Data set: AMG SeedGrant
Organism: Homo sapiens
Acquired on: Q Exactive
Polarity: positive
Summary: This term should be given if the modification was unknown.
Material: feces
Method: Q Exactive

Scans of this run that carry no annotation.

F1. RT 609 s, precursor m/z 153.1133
153.1133:46 136.0868:28 126.1027:1 124.0870:1 113.0948:1 112.0871:100 111.0918:22 111.0796:12 110.0715:8 109.0765:3 98.0076:1 97.0764:1 95.0607:14 89.0026:1 85.0765:7

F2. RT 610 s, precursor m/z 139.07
139.0739:13 124.0994:1 122.0966:3 122.0798:2 122.0717:11 113.9642:1 112.0876:2 112.0509:3 111.0918:2 99.0432:3 98.0717:4 98.0479:100 97.0766:5 97.0641:2 96.0812:3 81.0454:2

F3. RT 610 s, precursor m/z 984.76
984.7541:69 327.2896:2 299.2581:1 283.2628:97 271.2269:2 255.2315:89 227.2003:100 133.0857:2 117.0909:1 89.0600:3

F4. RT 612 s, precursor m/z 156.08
156.0768:4 141.0533:1 139.1227:5 139.0739:92 138.0662:3 123.0789:1 115.0502:2 114.0664:13 113.1074:2 112.0870:1 111.0921:3 110.0715:40 98.0968:5 98.0479:100 97.0765:3 85.0401:1

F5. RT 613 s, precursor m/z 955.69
764.8845:4 593.3320:3 291.1822:3 258.8336:3 233.1747:5 233.1394:5 175.1328:11 175.0961:4 117.0911:27 117.0548:100 89.0598:3

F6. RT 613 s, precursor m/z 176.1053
176.1056:100 161.0821:7 159.0661:1 153.0898:5 149.0820:3 148.0869:1 136.0743:5 135.0791:90 134.0713:33 120.0558:5 109.0400:1 108.0684:5 108.0561:1 96.0687:1 95.0608:14 94.0529:10 94.0405:3 93.0453:4 82.0531:35 81.0452:1

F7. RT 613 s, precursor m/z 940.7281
940.7274:78 359.2784:2 283.2628:100 255.2315:84 227.2003:98 144.1012:2 133.0856:2 117.0913:2 89.0601:3 86.0605:8

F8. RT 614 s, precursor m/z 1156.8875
1156.8977:37 746.5709:1 327.2871:1 311.2939:95 283.2628:100 172.1614:1 133.0858:2 117.0911:1 89.0602:2

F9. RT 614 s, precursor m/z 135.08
135.0791:100 108.0685:2 108.0558:2 107.0860:2 95.0607:3 94.0530:79 93.0452:93 84.0324:11 83.0245:3 82.0532:3 81.0452:2

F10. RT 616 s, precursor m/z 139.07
139.0739:11 124.0996:2 122.0967:2 122.0714:9 116.9722:2 112.0870:1 112.0505:2 99.0556:2 99.0430:3 98.0717:3 98.0478:100 97.0763:4 97.0641:2 96.0812:2 95.0608:1 81.0453:2

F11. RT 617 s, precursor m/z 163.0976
163.0977:68 146.0708:5 140.0818:15 136.0869:10 123.0792:100 122.0715:49 121.0760:2 107.0605:2 98.0718:4 97.0764:2 95.0609:5 82.0531:78 81.0453:52

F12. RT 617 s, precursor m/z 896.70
896.7025:62 283.2628:99 255.2316:70 227.2004:100 173.1535:2 133.0856:2 117.0911:2 115.0755:3 89.0599:2
